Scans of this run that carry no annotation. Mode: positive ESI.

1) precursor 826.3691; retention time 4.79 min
  570.215(1000)
  406.095(791)
  392.067(652)
  448.129(564)
  571.218(236)
  629.264(198)
  407.098(108)
  539.197(105)
  449.132(86)
  393.069(86)
  336.004(78)
  630.267(55)
  376.085(54)
  378.100(45)
  390.070(33)
  483.171(32)
  345.017(32)

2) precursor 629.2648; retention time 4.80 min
  406.095(1000)
  570.215(990)
  571.218(169)
  433.117(151)
  407.098(102)
  378.100(93)
  376.087(88)
  432.121(81)
  629.263(80)
  539.197(78)
  391.071(49)
  147.117(42)
  342.091(36)
  374.069(34)
  390.066(33)
  416.152(31)

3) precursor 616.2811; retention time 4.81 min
  419.176(1000)
  207.099(266)
  177.088(243)
  163.073(203)
  195.099(181)
  283.151(138)
  165.088(135)
  420.179(104)
  225.109(101)
  391.071(87)
  239.125(54)
  301.162(49)
  307.014(45)
  253.141(34)

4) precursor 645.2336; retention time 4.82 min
  448.129(1000)
  392.066(890)
  336.004(141)
  449.132(123)
  393.069(88)
  345.017(55)
  374.056(42)

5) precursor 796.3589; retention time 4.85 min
  392.068(1000)
  599.254(948)
  448.129(809)
  459.207(485)
  391.071(295)
  600.257(220)
  449.132(185)
  393.071(154)
  402.149(148)
  336.004(122)
  429.196(114)
  307.014(111)
  262.102(98)
  460.211(88)
  569.244(67)
  335.009(64)
  419.175(59)
  384.138(57)
  230.075(57)
  345.017(44)
  242.076(43)
  374.062(43)
  258.070(42)
  363.076(39)
  432.098(34)

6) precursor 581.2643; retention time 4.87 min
  463.166(1000)
  288.053(413)
  424.142(368)
  270.042(334)
  230.983(325)
  212.972(275)
  464.171(243)
  287.045(177)
  267.068(175)
  435.171(156)
  423.134(142)
  334.074(137)
  248.050(125)
  226.952(123)
  285.030(122)
  381.124(120)
  545.243(105)
  293.059(95)
  445.155(85)
  285.078(83)
  266.060(73)
  453.144(72)
  55.935(71)
  401.166(70)
  380.116(69)
  452.137(68)
  253.999(66)
  386.142(65)
  348.138(62)
  243.065(59)
  280.039(58)
  324.054(56)
  398.140(54)
  245.047(54)
  350.104(53)
  283.060(53)

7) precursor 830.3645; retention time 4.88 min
  448.129(1000)
  392.067(822)
  449.132(213)
  393.070(145)
  336.004(103)
  633.257(56)
  615.249(52)
  453.247(45)
  345.017(41)
  597.239(38)

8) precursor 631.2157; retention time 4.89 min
  434.113(1000)
  378.051(800)
  392.067(536)
  448.129(505)
  433.119(243)
  435.115(145)
  336.004(116)
  379.054(82)
  345.017(82)
  391.071(79)
  449.132(68)
  360.040(51)
  393.070(51)
  335.003(50)
  571.217(39)
  416.129(39)
  432.123(35)
  347.083(35)
  207.099(30)

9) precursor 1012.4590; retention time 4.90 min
  635.290(1000)
  653.300(941)
  458.162(581)
  392.066(478)
  448.129(383)
  388.084(371)
  389.091(332)
  438.185(300)
  636.293(231)
  654.304(219)
  605.279(191)
  426.185(156)
  413.077(141)
  607.296(136)
  408.175(114)
  402.099(111)
  526.226(97)
  587.269(85)
  617.279(78)
  623.290(74)
  358.122(74)
  459.166(72)
  336.004(66)
  694.327(65)
  390.098(63)
  311.045(62)
  403.106(62)
  604.273(58)
  456.201(57)
  372.137(56)
  449.132(53)
  576.235(51)
  439.190(47)
  499.162(47)
  486.157(46)
  121.101(46)

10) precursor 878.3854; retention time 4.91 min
  448.129(1000)
  392.066(826)
  449.132(140)
  336.004(101)
  681.281(100)
  393.069(97)
  345.017(40)
  374.056(33)

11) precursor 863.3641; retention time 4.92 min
  448.129(1000)
  392.067(906)
  666.260(186)
  604.223(178)
  622.233(177)
  469.155(136)
  449.133(122)
  336.004(117)
  576.228(101)
  393.069(93)
  425.128(58)
  394.045(52)
  345.017(43)
  623.237(43)
  561.213(43)
  667.264(42)
  605.227(38)
  534.192(35)
  332.082(35)
  374.056(33)
  350.056(33)
  549.229(31)

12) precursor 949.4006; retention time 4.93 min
  392.067(1000)
  448.129(954)
  414.087(484)
  734.286(249)
  752.295(204)
  336.004(128)
  413.080(122)
  449.132(101)
  393.069(90)
  415.090(59)
  340.014(57)
  345.016(53)
  555.191(51)
  512.174(50)
  735.288(50)
  753.298(45)
  537.181(42)
  374.056(39)
  273.008(38)
  494.163(37)
  691.262(33)
  396.076(32)

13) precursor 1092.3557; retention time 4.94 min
  448.129(1000)
  392.066(896)
  336.004(152)
  449.132(112)
  393.069(82)
  345.016(61)
  374.056(42)

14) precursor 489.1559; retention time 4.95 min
  392.066(1000)
  448.129(792)
  336.004(202)
  393.069(116)
  449.132(115)
  345.016(96)
  374.056(57)
  350.056(39)
  278.982(34)
  334.996(33)

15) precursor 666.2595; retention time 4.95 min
  469.155(1000)
  666.258(506)
  604.224(436)
  425.129(386)
  392.065(251)
  395.052(224)
  394.045(215)
  351.064(193)
  448.137(189)
  426.135(175)
  622.234(174)
  406.082(165)
  470.158(159)
  451.115(150)
  450.108(149)
  549.221(147)
  534.194(146)
  288.053(141)
  576.229(140)
  561.214(135)
  350.058(129)
  439.078(128)
  595.247(127)
  270.045(125)
  377.042(121)
  605.224(114)
  548.212(110)
  623.236(102)
  382.110(99)
  583.211(87)
  349.048(85)
  83.051(82)
  322.062(76)
  584.217(76)
  407.129(74)
  417.073(69)

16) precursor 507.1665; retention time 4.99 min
  392.067(1000)
  448.129(954)
  336.004(175)
  449.132(129)
  393.069(116)
  345.017(71)
  374.056(53)
  95.086(41)
  165.128(38)
  199.133(38)
  350.057(34)
  334.995(33)

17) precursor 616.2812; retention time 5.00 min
  419.176(1000)
  207.099(315)
  177.088(283)
  283.152(167)
  420.179(122)
  163.073(54)
  301.162(51)
  269.136(47)
  253.141(41)
  239.125(38)
  208.102(33)

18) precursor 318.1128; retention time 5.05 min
  272.081(1000)
  295.097(284)
  290.091(282)
  254.070(117)
  273.084(69)
  277.086(65)
  278.051(44)
  236.058(44)
  318.114(34)
  313.107(33)
  229.075(33)

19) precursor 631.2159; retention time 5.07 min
  434.113(1000)
  378.051(777)
  392.067(494)
  448.129(456)
  435.116(112)
  336.004(108)
  416.128(88)
  379.054(76)
  345.016(72)
  308.106(64)
  449.132(60)
  433.118(53)
  393.070(50)
  290.096(49)
  398.116(45)
  487.202(42)
  360.041(40)
  336.042(31)

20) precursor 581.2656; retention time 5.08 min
  424.142(1000)
  463.165(890)
  288.053(634)
  270.042(504)
  423.134(449)
  230.983(390)
  545.244(345)
  212.972(332)
  287.045(245)
  464.170(234)
  334.073(179)
  563.250(166)
  452.136(160)
  267.069(149)
  293.058(148)
  348.137(137)
  226.952(132)
  435.171(128)
  425.145(120)
  243.065(119)
  454.152(118)
  248.050(118)
  285.029(118)
  271.065(111)
  405.123(102)
  275.059(95)
  367.155(94)
  350.106(90)
  245.047(89)
  485.124(87)
  361.133(87)
  55.935(79)
  449.149(78)
  437.148(78)
  285.079(77)
  310.061(73)

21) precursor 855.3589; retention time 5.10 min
  439.228(1000)
  438.225(913)
  440.231(189)
  394.199(136)
  614.227(128)
  395.202(124)
  392.066(116)
  448.129(108)
  569.193(49)
  210.037(38)

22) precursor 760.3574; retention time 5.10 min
  448.129(1000)
  392.067(836)
  449.133(190)
  393.070(126)
  336.004(112)
  184.074(111)
  545.244(110)
  348.138(57)
  473.186(54)
  330.128(53)
  527.232(45)
  345.017(35)
  438.226(31)

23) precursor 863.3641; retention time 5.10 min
  448.129(1000)
  392.066(993)
  604.223(191)
  666.260(190)
  622.233(185)
  469.154(142)
  449.133(132)
  336.004(130)
  576.228(110)
  393.069(109)
  425.128(64)
  394.045(57)
  345.017(49)
  667.262(45)
  561.212(45)
  374.056(45)
  623.237(45)
  332.081(44)
  605.226(40)
  534.191(39)
  350.056(35)
  549.230(30)

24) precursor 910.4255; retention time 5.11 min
  448.129(1000)
  392.066(829)
  449.132(169)
  713.321(120)
  393.069(119)
  336.004(100)
  438.225(43)
  639.284(41)
  695.311(37)
  345.016(36)
  563.277(34)
  446.133(33)

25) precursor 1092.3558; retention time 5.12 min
  448.128(1000)
  392.066(971)
  336.004(168)
  449.131(110)
  393.069(93)
  345.016(71)
  374.056(45)

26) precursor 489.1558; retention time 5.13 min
  392.066(1000)
  448.129(835)
  336.004(206)
  393.069(113)
  449.132(112)
  345.017(95)
  374.056(58)
  350.056(39)
  334.996(33)
  278.982(33)

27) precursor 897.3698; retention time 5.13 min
  392.067(1000)
  448.129(936)
  449.133(276)
  537.217(275)
  620.217(250)
  638.228(238)
  393.069(217)
  670.219(155)
  336.004(147)
  430.081(136)
  482.162(129)
  656.239(126)
  347.081(124)
  438.225(102)
  569.193(99)
  459.133(80)
  417.124(70)
  682.252(67)
  345.017(67)
  538.221(58)
  536.213(58)
  503.161(55)
  639.231(55)
  613.221(52)
  434.114(51)
  270.043(51)
  621.219(51)
  657.244(49)
  576.228(49)
  494.159(48)
  319.087(47)
  375.076(46)
  568.186(45)
  419.174(44)
  450.132(42)
  700.258(41)

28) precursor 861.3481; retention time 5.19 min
  574.212(1000)
  448.129(873)
  392.066(854)
  664.244(624)
  575.215(188)
  620.217(161)
  602.208(156)
  665.247(127)
  413.079(127)
  336.004(122)
  449.132(122)
  393.069(93)
  559.189(70)
  531.196(63)
  411.062(46)
  308.177(45)
  547.204(43)
  546.219(41)
  563.196(41)
  401.055(41)
  374.056(35)
  603.209(34)
  280.182(34)
  345.022(33)
  621.220(32)

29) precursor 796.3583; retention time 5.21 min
  448.129(1000)
  392.067(923)
  449.132(176)
  393.070(140)
  336.004(130)
  391.071(122)
  419.176(86)
  383.183(83)
  580.230(70)
  581.239(66)
  307.014(57)
  345.017(43)
  335.006(39)
  374.057(33)

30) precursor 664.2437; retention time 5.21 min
  574.212(1000)
  664.244(244)
  575.215(211)
  413.079(144)
  602.208(134)
  531.196(75)
  559.190(71)
  411.063(60)
  401.055(47)
  308.177(43)
  546.219(43)
  563.196(40)
  547.204(36)
  280.183(34)
  293.153(33)
  328.014(32)
  603.211(31)

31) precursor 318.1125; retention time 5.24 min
  272.081(1000)
  290.091(298)
  295.096(271)
  254.070(125)
  277.086(67)
  273.084(67)
  318.114(49)
  236.058(45)
  278.051(43)
  313.107(34)
  229.074(30)
  252.087(30)

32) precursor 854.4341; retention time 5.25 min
  438.225(1000)
  448.129(545)
  392.066(365)
  439.228(324)
  394.199(168)
  449.132(83)
  395.202(47)
  393.069(47)
  336.004(41)
  440.231(35)

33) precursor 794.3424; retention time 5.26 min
  448.129(1000)
  392.069(965)
  391.071(618)
  579.228(377)
  307.014(244)
  449.132(179)
  597.238(175)
  335.009(159)
  393.071(126)
  432.098(118)
  498.157(117)
  336.004(109)
  580.230(101)
  446.134(82)
  390.072(77)
  363.076(73)
  438.224(71)
  419.176(69)
  359.117(62)
  499.164(61)
  409.082(60)
  531.155(57)
  598.243(50)
  528.169(47)
  374.060(39)
  567.228(38)
  345.017(37)
  433.103(33)

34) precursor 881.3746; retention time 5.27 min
  392.066(1000)
  622.233(869)
  448.129(837)
  684.269(205)
  623.236(204)
  336.004(142)
  449.132(125)
  393.069(113)
  578.243(104)
  593.194(101)
  549.209(100)
  640.243(95)
  577.235(93)
  535.189(90)
  314.188(72)
  326.056(71)
  563.219(59)
  607.210(56)
  345.017(56)
  521.227(55)
  685.272(53)
  374.056(43)
  666.259(43)
  604.221(41)
  510.181(36)
  654.223(33)
  285.029(32)
  280.051(31)
  565.214(31)

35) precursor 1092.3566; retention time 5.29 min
  448.128(1000)
  392.066(915)
  336.004(159)
  449.131(124)
  393.069(96)
  345.016(62)
  374.056(40)

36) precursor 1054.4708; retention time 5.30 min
  635.290(1000)
  653.300(893)
  458.163(646)
  392.066(447)
  388.084(377)
  448.129(366)
  389.091(329)
  438.185(318)
  636.293(249)
  654.304(216)
  605.280(185)
  607.296(148)
  426.185(146)
  408.175(116)
  694.327(116)
  402.099(110)
  526.227(98)
  587.270(96)
  617.279(87)
  358.122(81)
  459.167(81)
  336.003(68)
  390.097(64)
  604.272(63)
  857.364(62)
  623.290(61)
  403.106(61)
  372.137(57)
  456.200(56)
  121.101(54)
  421.076(53)
  576.236(52)
  449.132(51)
  288.053(51)
  499.163(49)
  590.255(48)

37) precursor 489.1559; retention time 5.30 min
  392.066(1000)
  448.129(862)
  336.004(201)
  449.132(128)
  393.069(119)
  345.016(92)
  374.056(62)
  350.056(40)
  278.982(34)
  334.996(34)

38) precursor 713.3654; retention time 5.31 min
  337.160(1000)
  651.330(752)
  369.186(486)
  683.355(256)
  652.332(149)
  207.099(87)
  338.162(83)
  413.212(67)
  177.088(65)
  684.358(55)
  261.107(52)
  370.188(48)

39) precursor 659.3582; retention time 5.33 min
  207.099(1000)
  177.089(912)
  283.152(493)
  163.073(148)
  301.162(128)
  253.141(102)
  269.136(99)
  239.125(90)
  462.146(85)
  406.083(69)
  392.067(57)
  448.129(54)
  208.102(47)
  223.130(41)
  237.110(41)
  284.154(36)
  315.178(32)

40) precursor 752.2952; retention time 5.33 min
  555.191(1000)
  556.194(212)
  392.067(183)
  448.129(182)
  554.184(175)
  526.189(40)

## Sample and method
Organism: Alternaria
Acquired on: Q Exactive
Run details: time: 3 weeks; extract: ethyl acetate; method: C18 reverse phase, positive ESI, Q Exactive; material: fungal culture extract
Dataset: Chemical and Genetic Fungal Diversity
Accession: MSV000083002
